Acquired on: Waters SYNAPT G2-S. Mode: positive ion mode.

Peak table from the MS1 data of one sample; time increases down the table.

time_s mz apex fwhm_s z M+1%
214 693.1581 2.9e3 77 - -
214 592.2511 2.3e3 43 - -
214 442.3501 2.2e3 30 - -
214 546.2933 2.1e3 73 - -
214 124.9999 1.8e3 56 - -
214 496.3044 1.2e3 21 - -
217 508.3368 2.8e3 30 - -
217 508.3727 2.6e3 35 - -
217 126.0219 2.5e3 118 - -
217 619.2692 2.2e3 35 - -
217 760.5884 1.7e3 21 - -
217 835.2345 1.6e3 59 - -
217 440.3343 1.4e3 25 - -
217 705.2415 1.4e3 59 - -
217 565.3372 1.2e3 63 - -
222 552.2360 6.1e3 30 1 39
222 516.3030 3.9e3 56 - -
222 497.3033 3.6e3 25 - -
222 205.0635 3.0e3 25 - -
222 450.2645 2.4e3 35 - -
222 556.2792 2.2e3 84 - -
222 558.2508 2.0e3 38 - -
222 735.1436 1.9e3 59 - -
222 515.3107 1.6e3 30 - -
222 674.2262 1.3e3 47 - -
226 536.2607 1.7e3 21 - -
226 576.2753 1.6e3 38 - -
231 191.0485 4.7e3 30 - -
231 482.3572 3.4e3 30 - -
231 564.3039 3.1e3 72 1 37
231 602.2639 3.1e3 47 - -
235 564.2440 4.8e3 51 1 37
235 195.1128 4.2e3 25 - -
235 548.2703 2.0e3 51 - -
235 468.3057 2.0e3 42 - -
235 494.1870 1.5e3 106 - -
235 506.2599 1.5e3 26 - -
235 137.1070 1.4e3 16 - -
235 650.2470 1.4e3 33 - -
235 429.0858 1.0e3 33 - -
240 578.2010 3.4e3 38 - -
240 213.1231 3.4e3 16 - -
240 508.2799 2.3e3 35 - -
240 562.2273 2.1e3 38 - -
240 616.3425 1.8e3 68 - -
240 612.2926 1.5e3 38 - -
240 602.1991 1.4e3 21 - -
240 684.0897 1.4e3 63 - -
240 701.0651 1.0e3 33 - -
240 592.1514 9.7e2 67 - -
243 524.2722 4.1e3 30 1 44
243 564.2470 3.8e3 43 1 46
243 484.2794 3.6e3 30 - -
243 464.3106 2.9e3 33 - -
243 685.2232 2.4e3 51 - -
243 558.2334 1.8e3 25 - -
243 627.5300 1.8e3 75 - -
243 550.1529 1.5e3 33 - -
247 518.2603 4.9e3 30 1 42
247 462.2959 2.7e3 26 - -
247 798.5337 2.0e3 59 - -
247 114.0661 1.8e3 16 - -
247 599.5002 1.7e3 59 - -
247 538.2291 1.7e3 21 - -
247 692.1468 1.5e3 68 - -
247 586.2822 1.3e3 30 - -
252 763.2688 4.9e3 33 - -
252 113.0344 4.4e3 21 - -
252 673.0456 4.3e3 43 1 37
252 567.1598 4.1e3 30 - -
252 478.2900 4.0e3 30 - -
252 743.2260 3.9e3 21 1 37
252 773.2149 3.1e3 38 1 49
252 657.0717 3.1e3 42 - -
252 542.2555 2.8e3 35 - -
252 288.2163 2.8e3 21 - -
252 531.2453 2.7e3 17 - -
252 703.1381 2.3e3 101 - -
252 711.1804 2.3e3 35 - -
252 500.2753 2.3e3 33 - -
252 516.2448 2.2e3 25 - -
252 289.0397 2.2e3 17 - -
252 586.2950 1.9e3 43 - -
252 529.1078 1.7e3 173 - -
252 715.1757 1.6e3 127 - -
252 512.1006 1.4e3 42 - -
252 576.3377 1.4e3 22 - -
252 825.1410 1.3e3 94 - -
252 114.8931 1.3e3 42 - -
252 310.2001 1.0e3 35 - -
256 563.2204 5.8e3 35 - -
256 305.0137 5.7e3 21 - -
256 320.9875 5.3e3 21 - -
256 682.1946 5.2e3 47 1 34
256 436.2798 4.5e3 33 - -
256 841.2803 4.5e3 47 1 55
256 633.1042 4.2e3 89 1 47
256 487.2769 4.1e3 30 - -
256 643.1392 3.8e3 33 1 42
256 476.2717 3.4e3 30 - -
